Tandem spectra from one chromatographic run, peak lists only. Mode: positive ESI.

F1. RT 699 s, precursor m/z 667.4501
87.0453 2
117.0885 3
380.2446 4
438.7876 3
447.2965 3
448.2923 3
452.2795 3
467.3153 4
496.8294 3
510.3245 2
533.3213 3
651.4318 2
651.7816 3
667.4479 100

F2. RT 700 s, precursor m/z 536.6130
535.3234 14
536.3195 4
536.6116 100

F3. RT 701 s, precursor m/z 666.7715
331.2110 3
409.2647 4
423.2726 3
452.7810 4
467.3126 4
475.2847 4
496.3297 3
533.3330 4
563.3748 3
591.3770 3
621.4169 5
651.4314 6
651.7584 5
652.1026 4
666.7701 100

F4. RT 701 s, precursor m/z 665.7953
371.2429 36
380.2458 57
389.2490 47
409.2643 69
417.2486 41
447.2823 40
505.3294 39
525.3324 36
533.3135 74
563.3861 47
591.3604 55
651.4337 70
651.7625 100

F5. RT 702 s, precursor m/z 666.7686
117.0925 4
313.1973 4
351.2236 4
389.2487 4
409.2675 6
409.7639 4
447.2929 8
467.3066 4
496.3241 6
505.3299 4
510.5556 4
525.8483 4
533.3152 4
621.4141 4
651.4307 10
651.7693 11
652.4506 4
666.7709 100

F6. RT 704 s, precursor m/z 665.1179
313.1922 66
380.2462 100
389.2529 81
409.2696 69
409.7702 62
438.2818 76
447.3028 83
467.3024 65
505.3298 64
506.3394 51
525.3463 46
554.3804 56
554.8710 45
563.3716 56
651.4407 68
663.4585 51

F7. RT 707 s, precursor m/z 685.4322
667.4510 1
683.4332 9
683.5181 14
685.4347 100

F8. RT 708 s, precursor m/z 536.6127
282.2758 6
536.6129 100

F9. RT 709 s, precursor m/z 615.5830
613.4828 22
615.5815 100

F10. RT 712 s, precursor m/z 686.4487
452.2853 5
577.4400 3
667.4562 3
670.7819 7
671.1113 7
671.4609 4
683.3698 3
683.4273 11
683.5293 16
684.4365 6
684.5179 7
686.4459 100

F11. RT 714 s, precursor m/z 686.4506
417.2518 2
423.2744 2
423.7641 3
452.2866 3
475.2895 3
481.3065 2
510.3315 3
533.3282 4
649.4101 3
670.7866 4
671.1152 5
671.4424 3
671.8064 2
683.4352 9
683.5168 7
684.4449 6
684.5235 7
686.4514 100

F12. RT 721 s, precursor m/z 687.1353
87.0430 2
380.2440 4
409.2638 4
447.2966 2
505.3243 4
525.3547 3
525.8599 2
554.8747 2
615.4954 2
671.1221 3
671.4495 2
683.4335 2
684.4388 3
685.4337 17
687.1351 100

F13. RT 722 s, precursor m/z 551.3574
548.6118 3
551.3568 100

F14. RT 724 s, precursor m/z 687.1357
87.0438 2
389.2538 3
409.2752 2
438.2784 4
438.7890 2
447.2935 3
496.8381 2
683.4255 2
685.4370 14
687.1347 100

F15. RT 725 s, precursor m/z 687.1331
380.2453 3
389.2447 4
409.2694 3
447.2956 3
505.3396 4
525.3465 4
684.4488 2
685.4412 18
687.1334 100

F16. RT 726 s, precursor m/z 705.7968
200.1205 6
475.2887 5
639.4219 5
687.1318 7
690.1251 5
690.4751 9
703.5608 15
705.8008 100

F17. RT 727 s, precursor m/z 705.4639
226.9505 5
475.2912 6
481.2915 5
481.8110 6
649.4369 6
687.1357 5
687.4706 6
690.1270 8
690.4710 7
690.7914 5
703.5483 15
705.4651 100

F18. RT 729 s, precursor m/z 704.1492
365.2223 59
417.2516 60
423.2650 44
475.2897 75
510.3253 61
533.3264 45
690.1336 76
690.4608 100
690.7982 50
691.1261 46

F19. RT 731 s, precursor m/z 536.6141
282.2826 15
283.2867 3
299.3040 3
533.3183 3
536.6127 100

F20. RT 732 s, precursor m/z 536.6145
162.0513 3
281.3019 3
282.2808 10
283.2834 5
536.6136 100

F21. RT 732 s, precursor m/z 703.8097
475.2862 31
481.3052 29
533.3270 35
690.1074 35
690.4663 100
690.7944 58

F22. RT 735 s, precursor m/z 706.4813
291.2350 6
438.2905 5
690.1253 7
690.4759 5
703.5411 11
704.5515 5
706.4805 100

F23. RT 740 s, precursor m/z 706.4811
157.1008 3
447.3141 3
467.3086 4
679.4549 5
703.5453 3
706.4849 100

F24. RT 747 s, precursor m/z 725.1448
120.9629 5
475.2971 4
510.3318 5
533.3361 4
591.3693 5
597.3858 5
603.5312 12
604.5412 8
605.5430 6
625.5076 18
626.5192 7
627.5193 6
685.4445 7
706.4864 4
709.4689 5
710.1420 5
723.4977 10
725.1448 100

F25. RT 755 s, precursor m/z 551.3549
548.6219 4
551.3555 100

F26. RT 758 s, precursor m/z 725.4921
120.9657 10
525.3439 7
591.4919 5
603.5372 15
604.5305 7
605.5411 10
625.5153 16
626.5165 14
627.5126 6
657.5092 19
658.5085 6
685.4257 8
723.5018 8
725.4951 100

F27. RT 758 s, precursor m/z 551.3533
549.3309 4
551.3544 100

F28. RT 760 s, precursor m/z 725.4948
120.9680 7
265.2481 7
496.3333 5
603.5314 23
604.5392 7
605.5447 6
625.5118 13
626.5172 6
627.5323 8
657.5002 9
658.5046 9
685.4202 5
723.4935 12
725.4952 100

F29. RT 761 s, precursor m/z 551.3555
550.6291 28
551.3546 100
551.6336 11

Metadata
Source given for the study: food metagenome
Mass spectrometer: maXis
Study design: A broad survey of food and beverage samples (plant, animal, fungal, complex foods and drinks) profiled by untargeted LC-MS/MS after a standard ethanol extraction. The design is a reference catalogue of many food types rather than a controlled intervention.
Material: Cheese_cow_semi_hard_or_soft
Setting: solid material, frozen
Extract: ethanol-water (19:1)
Method: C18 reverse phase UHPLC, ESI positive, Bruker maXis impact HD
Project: GFOP - Food - Beverage - Data set 1
